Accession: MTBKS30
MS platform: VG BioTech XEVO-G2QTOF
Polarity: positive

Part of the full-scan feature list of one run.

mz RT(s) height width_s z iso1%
726.219 165 3.5e2 3 - -
691.180 166 7.2e2 1 - -
762.117 166 2.9e2 0 - -
691.190 166 5.4e2 3 - -
660.167 166 5.6e2 2 - -
307.177 166 4.1e2 1 - -
710.196 166 7.6e2 1 - -
707.176 166 7.2e2 1 - -
517.135 166 6.4e2 3 - -
169.974 166 3.3e2 1 - -
402.575 166 2.9e2 2 - -
202.954 167 3.2e2 1 - -
130.967 167 6.7e2 3 - -
710.202 167 4.7e2 1 - -
517.145 167 5.0e2 1 - -
707.186 168 6.8e2 2 - -
209.091 168 3.6e2 1 - -
182.987 168 3.2e2 1 - -
163.035 168 7.2e2 2 1 16
707.167 168 4.0e2 1 - -
146.061 168 3.6e2 2 - -
186.954 168 3.5e2 3 - -
206.099 168 4.4e2 2 - -
189.079 168 5.8e2 0 - -
565.240 169 4.4e2 1 1 22
517.122 169 3.4e2 1 - -
565.225 169 3.1e2 1 - -
171.994 169 3.8e2 1 - -
209.090 169 3.2e2 1 - -
113.962 169 3.0e2 1 - -
660.173 170 5.4e2 1 - -
186.958 170 4.5e2 1 - -
710.218 170 6.2e2 1 - -
169.975 170 3.6e2 5 - -
186.952 170 3.0e2 2 - -
130.065 170 3.5e2 2 - -
517.143 170 3.4e2 1 - -
692.195 171 5.7e2 1 - -
186.956 171 4.0e2 1 - -
705.151 171 3.9e2 1 - -
660.167 171 3.3e2 4 - -
154.988 171 3.0e2 1 - -
179.033 171 5.7e2 2 - -
517.139 171 4.7e2 3 - -
172.075 171 3.1e2 1 - -
705.171 171 6.0e2 2 1 61
499.125 171 3.2e2 1 - -
747.167 171 3.1e2 1 - -
726.215 171 4.9e2 1 1 46
708.175 172 4.4e2 1 - -
692.186 172 6.3e2 1 - -
706.163 172 3.1e2 2 - -
171.991 172 3.2e2 1 - -
190.084 172 6.7e2 2 - -
242.133 172 4.5e2 1 - -
487.125 172 3.1e2 2 - -
190.087 172 7.1e2 5 - -
708.191 172 6.0e2 4 - -
242.140 172 5.2e2 2 - -
355.096 172 4.8e2 1 - -
711.190 172 3.6e2 1 - -
516.132 172 3.3e2 0 - -
402.580 173 3.0e2 1 - -
447.114 173 6.7e2 3 - -
516.114 173 3.5e2 2 - -
723.183 173 4.3e2 3 - -
182.985 173 3.3e2 4 - -
726.217 173 3.2e2 3 - -
174.092 173 5.0e2 2 - -
726.225 173 3.8e2 1 - -
736.156 173 3.7e2 1 - -
517.120 173 3.5e2 0 - -
447.102 173 3.9e2 1 - -
394.589 174 3.2e2 2 - -
141.955 174 3.1e2 1 - -
163.044 174 3.7e2 1 - -
705.156 174 6.2e2 0 - -
708.178 174 6.0e2 1 - -
692.203 174 6.2e2 1 - -
693.193 174 3.4e2 1 - -
710.176 174 6.0e2 1 - -
499.125 174 2.9e2 2 - -
447.109 174 6.2e2 1 - -
177.053 174 3.8e2 2 - -
169.083 174 3.0e2 1 - -
242.136 174 3.8e2 1 - -
692.182 175 6.5e2 1 - -
691.171 175 8.0e2 1 - -
726.230 175 3.3e2 2 - -
707.170 175 7.9e2 1 - -
773.233 175 4.0e2 1 - -
169.976 175 4.0e2 3 - -
708.199 175 3.0e2 1 - -
705.160 175 4.3e2 2 - -
141.959 175 3.4e2 8 - -
111.019 176 4.2e2 1 - -
723.190 176 3.0e2 1 - -
111.020 176 4.1e2 3 - -
774.212 176 5.0e2 1 1 32
171.993 176 3.0e2 3 - -
710.214 176 3.3e2 1 - -
466.114 176 2.9e2 1 - -
707.174 176 8.1e2 1 - -
629.172 177 6.6e2 2 - -
515.121 177 4.2e2 1 - -
773.243 177 3.6e2 1 1 65
707.209 177 3.0e2 1 - -
130.966 177 6.5e2 6 - -
186.955 177 3.7e2 5 - -
467.117 177 3.6e2 1 - -
466.107 177 4.7e2 1 - -
169.973 177 4.3e2 2 - -
353.085 177 3.8e2 1 - -
130.963 178 3.8e2 1 - -
139.038 178 3.3e2 2 - -
181.047 178 4.7e2 1 - -
327.106 178 3.4e2 1 - -
128.950 178 4.8e2 3 - -
130.967 178 5.3e2 2 - -
182.985 178 4.1e2 1 - -
179.031 179 3.5e2 0 - -
595.160 179 3.4e2 3 - -
707.187 179 4.8e2 1 - -
141.957 179 3.3e2 1 - -
691.182 179 3.2e2 2 - -
691.197 179 3.4e2 3 - -
628.156 179 7.0e2 1 1 34
337.086 179 3.8e2 1 - -
613.189 179 3.2e2 2 - -
709.229 179 3.4e2 2 - -
130.160 181 4.3e2 1 - -
261.122 181 4.6e2 1 - -
169.976 181 4.4e2 3 - -
627.165 181 3.5e2 1 - -
709.209 181 4.8e2 2 1 60
709.196 181 7.9e2 3 1 37
347.120 181 4.2e2 1 - -
186.956 181 4.8e2 4 - -
171.993 181 2.9e2 2 - -
141.956 181 3.3e2 1 - -
261.127 182 6.1e2 1 - -
365.138 182 3.5e2 2 - -
710.191 182 3.2e2 0 - -
141.960 182 3.8e2 1 - -
130.158 182 6.8e2 3 - -
169.980 182 3.0e2 1 - -
130.966 182 6.3e2 3 - -
365.144 182 3.0e2 2 - -
559.115 182 4.1e2 0 - -
238.053 182 3.4e2 1 - -
111.018 183 3.0e2 1 - -
354.095 183 7.1e2 1 - -
261.130 183 6.7e2 1 - -
454.027 183 4.3e2 2 - -
128.953 183 3.0e2 1 - -
558.605 183 4.2e2 1 - -
163.016 183 2.9e2 0 - -
763.106 183 5.4e2 0 - -
374.073 183 4.6e2 1 2 28
179.034 183 5.9e2 1 1 18
601.096 183 6.2e2 1 1 25
561.613 183 4.7e2 3 2 54
551.613 183 2.9e2 1 - -
131.050 184 3.0e2 1 - -
729.176 184 4.2e2 1 - -
145.064 184 7.2e2 2 - -
515.126 184 6.4e2 0 - -
110.019 184 3.8e2 5 - -
543.144 184 3.8e2 1 - -
1118.199 184 5.3e2 3 1 23
544.134 184 3.3e2 2 - -
175.146 184 5.4e2 1 - -
764.126 184 5.2e2 0 - -
175.149 184 5.8e2 2 - -
499.128 184 5.2e2 1 - -
166.048 184 3.2e2 2 - -
601.071 184 3.1e2 1 - -
913.712 184 7.0e2 1 - -
1090.750 184 3.0e2 2 2 71
323.056 185 4.8e2 1 - -
729.163 185 3.0e2 1 1 27
747.152 185 3.1e2 1 - -
543.638 185 5.1e2 2 - -
1115.197 185 3.5e2 2 - -
1061.297 185 3.3e2 1 - -
135.044 185 6.6e2 4 - -
737.172 185 5.7e2 2 - -
499.120 185 4.6e2 1 - -
731.181 185 4.1e2 2 - -
735.153 185 4.0e2 2 - -
912.198 185 3.0e2 2 - -
728.169 185 8.1e2 2 - -
1117.227 185 7.8e2 1 1 51
707.168 185 6.8e2 1 - -
358.109 185 4.3e2 3 1 27
764.118 185 3.8e2 2 - -
561.123 186 7.1e2 1 - -
601.086 186 6.2e2 2 - -
270.006 186 5.7e2 3 - -
139.038 186 3.0e2 2 - -
735.657 186 4.3e2 1 - -
499.127 186 3.2e2 1 - -
515.113 186 5.8e2 1 - -
377.090 186 3.7e2 3 - -
728.668 186 6.0e2 1 1 41
543.137 186 5.7e2 4 - -
395.058 186 5.2e2 4 - -
395.066 186 4.9e2 1 - -
728.683 186 4.0e2 2 - -
338.092 186 3.2e2 2 - -
561.101 186 5.5e2 1 - -
377.083 186 3.4e2 1 1 24
737.151 186 3.4e2 2 - -
543.638 187 3.9e2 1 - -
190.048 187 5.1e2 1 - -
763.109 187 6.4e2 2 - -
1117.190 187 6.2e2 1 - -
762.111 187 7.7e2 1 - -
558.104 187 5.0e2 2 - -
551.106 187 4.5e2 1 - -
736.140 187 3.6e2 1 - -
561.606 187 2.9e2 3 - -
1117.220 187 4.6e2 3 1 22
378.210 187 7.2e2 2 - -
560.128 187 7.1e2 1 - -
561.122 187 3.2e2 1 - -
129.054 187 2.9e2 4 - -
762.096 187 4.7e2 2 - -
219.148 187 4.5e2 3 - -
561.100 187 3.2e2 2 - -
153.090 188 3.0e2 3 - -
344.134 189 4.9e2 2 - -
377.092 189 3.1e2 2 - -
454.016 189 4.2e2 3 - -
611.155 189 3.1e2 3 - -
709.197 189 6.8e2 4 - -
757.217 189 4.3e2 2 1 44
498.013 189 3.8e2 3 - -
326.214 189 3.0e2 3 - -
394.058 190 3.3e2 5 - -
165.041 190 3.0e2 2 - -
757.229 190 3.7e2 1 - -
181.055 190 6.5e2 1 - -
238.059 190 3.1e2 2 - -
186.957 190 2.9e2 3 - -
217.153 190 4.9e2 3 - -
127.074 190 3.2e2 1 - -
225.100 190 3.0e2 1 - -
709.202 190 6.7e2 1 - -
354.103 190 3.4e2 2 - -
400.162 190 2.9e2 1 - -
165.057 191 7.1e2 1 - -
709.191 191 6.6e2 2 - -
219.099 191 3.9e2 1 - -
325.077 191 3.0e2 1 - -
158.000 191 2.9e2 1 - -
354.088 191 4.8e2 1 - -
128.950 191 4.1e2 2 - -
165.053 191 7.1e2 1 1 11
182.984 191 4.7e2 1 - -
219.101 191 6.6e2 2 - -
141.957 191 2.9e2 2 - -
127.076 192 3.0e2 1 - -
454.016 192 3.3e2 1 - -
181.051 192 4.4e2 1 - -
110.022 192 3.1e2 1 - -
356.108 192 6.9e2 2 - -
186.953 192 3.7e2 2 - -
169.977 193 3.8e2 3 - -
641.169 193 3.2e2 1 - -
186.958 193 4.7e2 4 - -
472.246 193 4.1e2 2 - -
130.964 193 4.8e2 1 - -
356.103 193 5.6e2 1 - -
111.019 193 4.2e2 3 - -
130.966 194 6.1e2 2 - -
207.138 194 4.9e2 1 1 15
393.065 194 3.8e2 0 - -
164.045 195 5.6e2 3 - -
128.951 195 3.8e2 7 - -
169.976 195 3.7e2 3 - -
164.042 195 7.4e2 1 - -
354.092 195 3.6e2 1 - -
128.947 195 3.0e2 1 - -
171.992 195 3.6e2 1 - -
441.113 196 6.2e2 2 - -
111.020 196 4.2e2 6 - -
186.952 196 4.1e2 0 - -
441.123 196 5.7e2 1 - -
356.108 196 3.5e2 2 - -
709.207 196 5.0e2 2 - -
420.181 196 7.7e2 1 - -
217.150 196 5.5e2 1 - -
441.131 196 4.3e2 1 - -
423.161 197 2.9e2 1 - -
169.977 197 3.8e2 4 - -
478.649 197 4.9e2 3 - -
186.956 197 4.5e2 3 - -
423.168 198 5.2e2 1 - -
478.146 198 7.5e2 1 - -
182.984 198 3.4e2 2 - -
165.055 198 3.7e2 1 - -
405.176 198 4.0e2 2 - -
478.139 198 3.1e2 1 - -
171.991 198 3.0e2 1 - -
478.154 199 6.0e2 2 - -
147.044 199 5.4e2 2 - -
165.055 199 4.5e2 1 - -
186.958 199 3.6e2 2 - -
171.995 199 4.2e2 1 - -
595.174 199 3.2e2 1 - -
291.178 199 7.6e2 1 - -
225.076 200 5.7e2 2 - -
186.953 200 3.9e2 1 - -
469.150 200 4.2e2 1 2 40
225.069 201 3.6e2 2 - -
169.975 201 3.4e2 1 - -
225.078 201 3.1e2 1 - -
164.044 201 4.3e2 1 - -
395.070 201 3.0e2 2 - -
128.952 201 3.0e2 1 - -
111.020 202 4.2e2 2 - -
169.978 202 3.0e2 1 - -
141.958 202 2.9e2 1 - -
370.120 202 4.5e2 0 - -
356.101 202 4.7e2 1 - -
195.064 202 4.2e2 0 - -
709.198 202 3.8e2 3 - -
145.026 202 3.2e2 1 - -
157.047 203 4.4e2 1 - -
374.072 203 4.0e2 1 - -
551.626 203 3.3e2 3 - -
408.013 203 4.2e2 1 - -
195.027 203 2.9e2 2 - -
394.060 203 6.2e2 2 - -
470.155 203 5.7e2 4 - -
762.116 203 7.5e2 1 - -
147.064 203 3.8e2 2 - -
1116.185 203 3.9e2 1 - -
727.159 203 2.9e2 2 - -
560.112 203 6.2e2 2 - -
377.087 203 4.8e2 2 - -
709.189 203 3.9e2 1 - -
601.094 203 3.3e2 2 - -
409.019 203 3.1e2 2 - -
470.656 203 3.1e2 2 - -
139.038 203 6.5e2 3 - -
1116.232 203 4.7e2 1 - -
1115.209 203 4.3e2 1 - -
763.125 203 4.3e2 1 - -
450.043 203 3.7e2 2 - -
147.067 204 4.6e2 1 - -
401.164 204 2.9e2 0 - -
1116.204 204 4.9e2 2 1 62
761.120 204 4.7e2 2 - -
1114.190 204 3.9e2 2 1 100
395.065 204 3.4e2 1 - -
543.132 204 3.1e2 1 - -
728.173 204 3.0e2 3 1 43
175.061 204 7.6e2 3 - -
145.028 204 6.4e2 3 - -
392.046 204 5.1e2 3 - -
375.072 204 4.2e2 2 - -
288.017 204 4.2e2 3 - -
371.114 204 4.0e2 2 - -
377.082 204 3.7e2 2 - -
450.042 204 3.4e2 1 - -
182.055 204 3.3e2 1 - -
337.090 204 3.2e2 2 - -
1117.236 204 3.2e2 0 - -
175.067 204 3.1e2 2 - -
200.129 204 5.5e2 2 - -
374.078 204 4.9e2 2 - -
551.118 204 4.9e2 2 - -
1117.219 204 5.4e2 1 - -
763.113 204 5.1e2 2 - -
200.126 204 4.8e2 1 - -
372.125 204 4.0e2 2 - -
1115.169 204 3.1e2 1 - -
129.054 205 5.1e2 3 - -
762.094 205 4.8e2 1 - -
128.950 205 3.5e2 0 - -
157.045 205 5.2e2 2 - -
111.044 205 4.9e2 2 - -
550.122 205 3.9e2 2 - -
408.016 205 5.2e2 2 - -
763.103 205 3.6e2 1 - -
394.054 205 3.5e2 1 - -
707.180 205 3.4e2 2 - -
760.122 205 4.2e2 1 1 43
372.131 205 4.0e2 1 - -
450.043 206 3.6e2 1 - -
175.076 206 3.0e2 1 - -
762.096 206 5.0e2 1 - -
478.149 206 3.2e2 2 - -
393.072 206 6.0e2 1 - -
175.058 206 4.3e2 1 - -
342.140 206 2.9e2 1 - -
193.072 206 5.8e2 1 - -
341.142 206 8.2e2 2 - -
